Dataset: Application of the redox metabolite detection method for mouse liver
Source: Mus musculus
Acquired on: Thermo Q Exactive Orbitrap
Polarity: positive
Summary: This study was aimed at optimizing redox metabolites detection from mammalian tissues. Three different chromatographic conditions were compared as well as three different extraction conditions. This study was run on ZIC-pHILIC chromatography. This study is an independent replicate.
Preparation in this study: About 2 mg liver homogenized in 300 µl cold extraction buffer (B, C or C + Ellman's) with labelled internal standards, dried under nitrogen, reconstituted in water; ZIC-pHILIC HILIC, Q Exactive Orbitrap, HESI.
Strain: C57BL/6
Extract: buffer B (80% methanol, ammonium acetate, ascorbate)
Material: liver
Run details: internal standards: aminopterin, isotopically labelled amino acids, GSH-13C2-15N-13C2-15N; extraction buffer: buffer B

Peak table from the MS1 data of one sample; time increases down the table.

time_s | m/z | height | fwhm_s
186 | 127.112 | 5.2e4 | 20
187 | 305.303 | 1.2e5 | 48
187 | 542.174 | 9.8e4 | 29
187 | 366.212 | 5.9e4 | 20
187 | 834.753 | 5.7e4 | 27
187 | 364.342 | 5.5e4 | 136
187 | 708.487 | 4.7e4 | 65
187 | 215.158 | 4.7e4 | 35
189 | 155.081 | 2.7e5 | 15
189 | 253.191 | 1.3e5 | 19
189 | 191.066 | 1.0e5 | 14
189 | 294.170 | 6.1e4 | 12
189 | 601.523 | 5.1e4 | 84
189 | 766.690 | 4.9e4 | 59
189 | 211.169 | 3.4e4 | 13
190 | 123.019 | 2.3e5 | 6
190 | 123.063 | 1.6e5 | 13
190 | 261.242 | 8.8e4 | 227
190 | 461.168 | 4.1e4 | 15
192 | 79.041 | 1.8e5 | 13
192 | 170.118 | 9.4e4 | 19
192 | 472.340 | 8.3e4 | 131
192 | 460.074 | 5.9e4 | 26
192 | 78.034 | 5.4e4 | 10
192 | 449.294 | 4.8e4 | 161
192 | 684.202 | 4.8e4 | 47
192 | 237.169 | 4.6e4 | 145
192 | 400.305 | 4.0e4 | 20
192 | 233.175 | 3.7e4 | 13
193 | 90.055 | 1.1e5 | 18
193 | 117.102 | 6.0e4 | 194
193 | 334.338 | 5.7e4 | 69
193 | 117.139 | 5.7e4 | 95
193 | 300.289 | 5.2e4 | 9
193 | 89.618 | 3.9e4 | 10
195 | 128.953 | 2.8e5 | 72
195 | 146.980 | 2.8e5 | 175
195 | 464.373 | 2.6e5 | 209
195 | 148.043 | 2.5e5 | 15
195 | 903.820 | 1.4e5 | 151
195 | 177.066 | 1.1e5 | 10
195 | 415.042 | 1.1e5 | 244
195 | 80.049 | 1.1e5 | 13
195 | 482.405 | 1.0e5 | 193
195 | 435.300 | 7.7e4 | 125
195 | 864.799 | 7.1e4 | 114
195 | 518.432 | 6.9e4 | 127
195 | 354.285 | 6.4e4 | 125
195 | 476.322 | 6.4e4 | 98
195 | 408.368 | 6.4e4 | 119
195 | 171.186 | 6.2e4 | 60
195 | 838.782 | 6.0e4 | 119
195 | 103.956 | 5.8e4 | 16
195 | 738.660 | 5.6e4 | 27
195 | 229.235 | 5.3e4 | 24
195 | 101.060 | 5.0e4 | 78
195 | 355.284 | 4.7e4 | 163
195 | 444.309 | 4.0e4 | 12
195 | 811.757 | 3.6e4 | 15
195 | 186.196 | 3.3e4 | 10
196 | 407.269 | 2.9e5 | 212
196 | 136.039 | 2.8e5 | 10
196 | 170.092 | 2.2e5 | 14
196 | 492.405 | 1.7e5 | 193
196 | 476.394 | 1.5e5 | 119
196 | 203.139 | 1.5e5 | 21
196 | 178.123 | 1.4e5 | 92
196 | 120.066 | 1.2e5 | 17
196 | 339.264 | 1.2e5 | 203
196 | 416.373 | 1.2e5 | 214
196 | 431.384 | 1.1e5 | 206
196 | 297.058 | 1.1e5 | 243
196 | 244.154 | 1.0e5 | 18
196 | 628.551 | 8.8e4 | 122
196 | 207.159 | 8.6e4 | 298
196 | 836.768 | 8.6e4 | 134
196 | 460.269 | 8.3e4 | 214
196 | 175.048 | 8.1e4 | 12
196 | 358.980 | 7.2e4 | 181
196 | 201.087 | 6.3e4 | 38
196 | 398.100 | 6.2e4 | 7
196 | 119.060 | 5.4e4 | 10
196 | 141.102 | 5.3e4 | 9
196 | 159.149 | 5.3e4 | 83
196 | 426.210 | 4.9e4 | 115
196 | 452.394 | 4.7e4 | 98
196 | 809.742 | 4.6e4 | 9
196 | 740.675 | 4.4e4 | 96
196 | 267.134 | 4.4e4 | 30
196 | 611.183 | 4.1e4 | 32
196 | 112.076 | 3.9e4 | 18
198 | 146.081 | 1.4e5 | 14
198 | 302.196 | 1.3e5 | 17
198 | 161.092 | 1.2e5 | 20
198 | 374.063 | 9.4e4 | 173
198 | 312.167 | 8.4e4 | 190
198 | 794.722 | 7.4e4 | 137
198 | 454.066 | 7.1e4 | 21
198 | 488.301 | 6.7e4 | 112
198 | 580.322 | 6.1e4 | 87
198 | 414.095 | 5.6e4 | 17
198 | 712.644 | 5.3e4 | 96
198 | 252.123 | 4.0e4 | 75
199 | 226.144 | 2.3e5 | 20
199 | 600.520 | 1.1e5 | 117
199 | 176.038 | 1.0e5 | 20
199 | 102.055 | 5.6e4 | 17
201 | 144.066 | 1.8e5 | 35
201 | 234.097 | 8.9e4 | 24
201 | 424.113 | 4.8e4 | 21
201 | 107.070 | 4.3e4 | 17
201 | 185.165 | 3.6e4 | 21
202 | 233.092 | 6.6e4 | 17
202 | 354.067 | 5.9e4 | 12
202 | 236.998 | 5.4e4 | 11
204 | 269.095 | 1.9e5 | 21
204 | 251.090 | 1.8e5 | 17
204 | 250.080 | 8.5e4 | 12
204 | 188.092 | 6.3e4 | 18
204 | 315.071 | 3.3e4 | 6
205 | 143.082 | 5.6e4 | 18
205 | 284.331 | 4.6e4 | 112
205 | 211.169 | 2.8e4 | 14
207 | 290.196 | 9.2e4 | 15
207 | 141.066 | 6.6e4 | 23
207 | 354.124 | 4.2e4 | 11
207 | 792.706 | 4.2e4 | 30
207 | 232.082 | 4.0e4 | 14
207 | 654.566 | 3.8e4 | 92
207 | 151.112 | 3.5e4 | 12
207 | 184.073 | 3.5e4 | 6
208 | 144.927 | 9.6e4 | 78
208 | 191.121 | 7.5e4 | 20
208 | 147.076 | 4.5e4 | 18
208 | 404.236 | 3.1e4 | 27
211 | 121.040 | 1.5e5 | 18
211 | 253.118 | 6.8e4 | 27
211 | 169.170 | 5.8e4 | 140
211 | 74.099 | 3.8e4 | 18
211 | 657.585 | 3.3e4 | 9
213 | 139.050 | 1.4e5 | 21
213 | 156.040 | 7.4e4 | 15
213 | 417.040 | 5.9e4 | 161
213 | 248.124 | 4.9e4 | 17
213 | 72.081 | 4.1e4 | 12
213 | 357.282 | 3.1e4 | 18
213 | 425.364 | 3.0e4 | 14
214 | 188.067 | 1.1e5 | 15
214 | 353.160 | 9.3e4 | 11
214 | 326.125 | 8.2e4 | 9
214 | 272.060 | 6.2e4 | 15
214 | 140.082 | 4.7e4 | 9
214 | 821.741 | 4.7e4 | 15
214 | 194.175 | 3.0e4 | 20
216 | 271.074 | 1.7e5 | 18
216 | 231.072 | 1.5e5 | 18
216 | 300.091 | 1.4e5 | 17
216 | 846.752 | 3.9e4 | 75
216 | 299.095 | 3.9e4 | 11
216 | 780.706 | 3.6e4 | 23
216 | 275.258 | 3.4e4 | 21
217 | 319.138 | 7.8e4 | 18
217 | 208.082 | 6.0e4 | 12
217 | 115.123 | 2.8e4 | 15
219 | 188.055 | 1.0e5 | 15
219 | 343.130 | 5.7e4 | 9
219 | 143.107 | 4.5e4 | 41
219 | 880.827 | 3.7e4 | 51
219 | 185.089 | 3.3e4 | 9
219 | 872.768 | 2.7e4 | 18
220 | 239.175 | 2.6e5 | 23
220 | 231.134 | 9.8e4 | 20
220 | 246.961 | 8.0e4 | 15
220 | 169.061 | 7.6e4 | 24
220 | 229.236 | 3.3e4 | 66
222 | 230.987 | 2.9e5 | 17
222 | 167.082 | 2.3e5 | 17
222 | 297.144 | 8.6e4 | 29
222 | 149.071 | 7.8e4 | 17
222 | 808.738 | 6.1e4 | 122
222 | 252.969 | 5.8e4 | 17
222 | 222.097 | 5.1e4 | 26
222 | 825.772 | 5.0e4 | 100
222 | 153.091 | 4.2e4 | 24
222 | 496.421 | 4.0e4 | 14
222 | 221.096 | 3.6e4 | 15
222 | 220.182 | 3.4e4 | 17
222 | 186.185 | 3.3e4 | 33
222 | 731.169 | 3.2e4 | 21
222 | 74.060 | 3.1e4 | 20
222 | 926.813 | 2.7e4 | 14
223 | 849.772 | 6.4e4 | 93
223 | 285.200 | 3.0e4 | 21
225 | 900.801 | 9.3e4 | 75
225 | 399.127 | 5.3e4 | 18
225 | 933.864 | 4.1e4 | 110
225 | 306.300 | 3.8e4 | 142
225 | 178.036 | 3.8e4 | 38
225 | 890.814 | 3.4e4 | 38
225 | 752.514 | 3.1e4 | 15
226 | 142.086 | 2.2e5 | 20
226 | 904.831 | 1.9e5 | 139
226 | 928.832 | 6.5e4 | 117
226 | 269.161 | 6.4e4 | 32
226 | 875.788 | 6.3e4 | 117
226 | 141.091 | 3.1e4 | 8
226 | 198.113 | 2.8e4 | 8
228 | 377.145 | 2.5e5 | 23
228 | 232.138 | 6.4e4 | 21
228 | 95.060 | 4.5e4 | 12
228 | 144.102 | 4.0e4 | 33
228 | 190.050 | 3.9e4 | 36
228 | 233.174 | 2.9e4 | 9
228 | 416.128 | 2.7e4 | 15
228 | 283.104 | 2.7e4 | 9
229 | 240.102 | 1.9e5 | 20
229 | 172.141 | 3.4e4 | 21
229 | 177.055 | 3.2e4 | 30
229 | 208.191 | 2.8e4 | 27
231 | 232.149 | 2.2e5 | 21
231 | 730.166 | 9.8e4 | 30
231 | 232.167 | 9.7e4 | 21
231 | 173.081 | 4.9e4 | 23
231 | 332.206 | 4.6e4 | 27
231 | 103.956 | 3.7e4 | 59
232 | 233.151 | 1.0e5 | 23
232 | 85.028 | 8.0e4 | 20
232 | 118.123 | 6.5e4 | 21
232 | 221.003 | 4.1e4 | 14
232 | 865.802 | 3.9e4 | 69
232 | 159.157 | 3.4e4 | 39
232 | 411.179 | 2.6e4 | 11
234 | 150.076 | 3.8e4 | 17
234 | 139.112 | 3.4e4 | 38
235 | 232.145 | 1.5e5 | 21
235 | 153.091 | 4.4e4 | 27
235 | 319.284 | 3.1e4 | 18
235 | 194.175 | 2.9e4 | 17
235 | 738.659 | 2.9e4 | 51
237 | 212.103 | 2.9e5 | 26
237 | 850.784 | 1.3e5 | 166
237 | 862.784 | 6.1e4 | 131
237 | 156.948 | 5.1e4 | 26
237 | 354.124 | 4.7e4 | 105
237 | 362.211 | 3.7e4 | 18
237 | 839.787 | 3.2e4 | 27
237 | 145.986 | 2.9e4 | 12
237 | 138.091 | 2.9e4 | 15
238 | 902.816 | 2.4e5 | 148
238 | 876.800 | 2.0e5 | 146
238 | 930.848 | 1.8e5 | 158
238 | 879.819 | 6.8e4 | 75
238 | 520.436 | 5.3e4 | 136
238 | 471.105 | 4.7e4 | 161
238 | 510.311 | 4.0e4 | 86
238 | 621.439 | 3.7e4 | 68
238 | 141.139 | 3.5e4 | 21
238 | 225.196 | 3.4e4 | 68
238 | 116.071 | 3.1e4 | 18
238 | 185.165 | 2.7e4 | 9
240 | 656.582 | 7.8e4 | 191
240 | 810.753 | 5.9e4 | 129
240 | 190.050 | 4.4e4 | 108
240 | 143.154 | 3.9e4 | 20
240 | 422.384 | 3.9e4 | 8
240 | 155.154 | 3.8e4 | 115
240 | 782.721 | 3.8e4 | 63
240 | 410.186 | 3.4e4 | 32
240 | 813.617 | 3.0e4 | 12
240 | 183.102 | 2.7e4 | 29
241 | 189.123 | 1.5e5 | 39
241 | 260.160 | 1.0e5 | 39
241 | 178.036 | 3.1e4 | 20
241 | 332.999 | 2.8e4 | 18
243 | 274.975 | 1.3e5 | 15
243 | 230.139 | 7.1e4 | 42
243 | 242.284 | 3.5e4 | 24
244 | 148.982 | 1.4e5 | 20
244 | 219.134 | 1.2e5 | 44
244 | 164.956 | 4.1e4 | 21
244 | 322.258 | 4.0e4 | 125
246 | 128.071 | 4.5e4 | 57
246 | 151.112 | 3.1e4 | 71
246 | 226.159 | 3.1e4 | 23
247 | 877.804 | 1.1e5 | 155
247 | 682.597 | 5.1e4 | 59
247 | 138.034 | 4.7e4 | 9
247 | 88.022 | 4.6e4 | 41
247 | 768.705 | 4.6e4 | 102
247 | 685.616 | 4.2e4 | 30
247 | 758.220 | 3.5e4 | 57
247 | 289.033 | 3.5e4 | 15
247 | 278.269 | 3.4e4 | 56
247 | 211.169 | 3.2e4 | 26
249 | 906.844 | 7.5e4 | 148
249 | 262.176 | 4.5e4 | 20
249 | 358.201 | 4.1e4 | 166
249 | 348.238 | 3.6e4 | 11
249 | 853.802 | 2.8e4 | 8
249 | 155.118 | 2.6e4 | 11
250 | 296.135 | 1.3e5 | 18
250 | 357.283 | 4.4e4 | 102
250 | 269.101 | 4.0e4 | 9
250 | 199.108 | 3.9e4 | 17
250 | 74.060 | 3.6e4 | 21
250 | 253.180 | 3.6e4 | 21
250 | 157.134 | 3.1e4 | 30
250 | 788.671 | 3.0e4 | 33
252 | 134.027 | 2.2e5 | 18
252 | 180.087 | 1.8e5 | 39
252 | 245.113 | 7.2e4 | 20
252 | 290.196 | 7.0e4 | 23
252 | 273.059 | 6.3e4 | 18
253 | 437.345 | 1.0e5 | 212
253 | 184.097 | 3.2e4 | 15
253 | 336.105 | 3.0e4 | 20
253 | 160.133 | 2.8e4 | 14
253 | 143.040 | 2.4e4 | 33
255 | 157.097 | 9.9e4 | 21
255 | 350.326 | 9.6e4 | 319
255 | 215.103 | 8.8e4 | 47
255 | 796.737 | 6.9e4 | 131
255 | 835.757 | 3.3e4 | 23
255 | 766.690 | 3.3e4 | 53
255 | 196.126 | 2.9e4 | 20
255 | 338.342 | 2.9e4 | 35
255 | 200.237 | 2.9e4 | 15
255 | 177.091 | 2.8e4 | 18
255 | 811.756 | 2.8e4 | 17
255 | 780.706 | 2.6e4 | 9
256 | 157.170 | 2.5e5 | 53
256 | 242.100 | 1.8e5 | 20
256 | 148.025 | 6.3e4 | 188
256 | 852.798 | 6.1e4 | 116
256 | 143.107 | 2.7e4 | 15
258 | 202.107 | 7.1e4 | 24
258 | 252.108 | 5.1e4 | 32
258 | 256.175 | 3.0e4 | 20
259 | 267.008 | 9.5e4 | 23
259 | 162.998 | 3.5e4 | 14
261 | 220.027 | 1.1e5 | 51
261 | 112.051 | 3.3e4 | 12
261 | 115.075 | 3.2e4 | 11
261 | 319.284 | 3.1e4 | 24
262 | 221.121 | 2.2e5 | 23
262 | 878.814 | 1.3e5 | 148
262 | 408.272 | 8.9e4 | 185
262 | 161.056 | 7.3e4 | 17
262 | 215.139 | 5.1e4 | 33
262 | 355.116 | 4.7e4 | 152
262 | 99.055 | 4.1e4 | 30
262 | 795.725 | 3.9e4 | 62
262 | 880.826 | 3.9e4 | 32
262 | 797.741 | 3.6e4 | 35
262 | 821.741 | 3.6e4 | 42
262 | 370.432 | 3.6e4 | 119
262 | 422.384 | 3.4e4 | 38
262 | 704.577 | 3.1e4 | 12
262 | 116.071 | 2.4e4 | 23
264 | 274.165 | 5.8e4 | 24
264 | 258.108 | 4.2e4 | 14
264 | 126.066 | 3.3e4 | 11
264 | 107.070 | 3.2e4 | 29
264 | 439.382 | 3.1e4 | 17
264 | 118.069 | 2.9e4 | 21
264 | 280.162 | 2.9e4 | 26
265 | 238.038 | 3.0e4 | 35
265 | 626.535 | 2.5e4 | 21
265 | 127.075 | 2.5e4 | 23
265 | 254.094 | 2.4e4 | 14
267 | 271.092 | 2.3e5 | 18
267 | 144.927 | 1.0e5 | 36
267 | 360.977 | 3.5e4 | 140
267 | 766.533 | 3.1e4 | 26
267 | 234.918 | 3.0e4 | 12
268 | 143.082 | 1.8e5 | 20
268 | 203.103 | 1.1e5 | 21
268 | 293.074 | 7.1e4 | 18
268 | 493.408 | 5.7e4 | 157
268 | 273.253 | 3.6e4 | 41
268 | 206.067 | 3.2e4 | 36
268 | 158.173 | 3.0e4 | 14
268 | 185.165 | 2.9e4 | 14
268 | 158.190 | 2.7e4 | 24
270 | 128.954 | 2.8e5 | 35
270 | 74.099 | 6.1e4 | 78
270 | 194.175 | 3.6e4 | 26
270 | 138.091 | 3.4e4 | 8
270 | 159.157 | 3.2e4 | 15
270 | 446.121 | 3.2e4 | 15
270 | 274.090 | 3.1e4 | 17
270 | 410.186 | 3.1e4 | 32
270 | 416.214 | 3.0e4 | 29
270 | 75.094 | 3.0e4 | 14
271 | 171.076 | 1.9e5 | 26
271 | 211.996 | 6.5e4 | 20
271 | 137.059 | 3.9e4 | 14
271 | 152.057 | 3.3e4 | 11
271 | 229.086 | 2.9e4 | 30
273 | 191.066 | 2.9e4 | 12
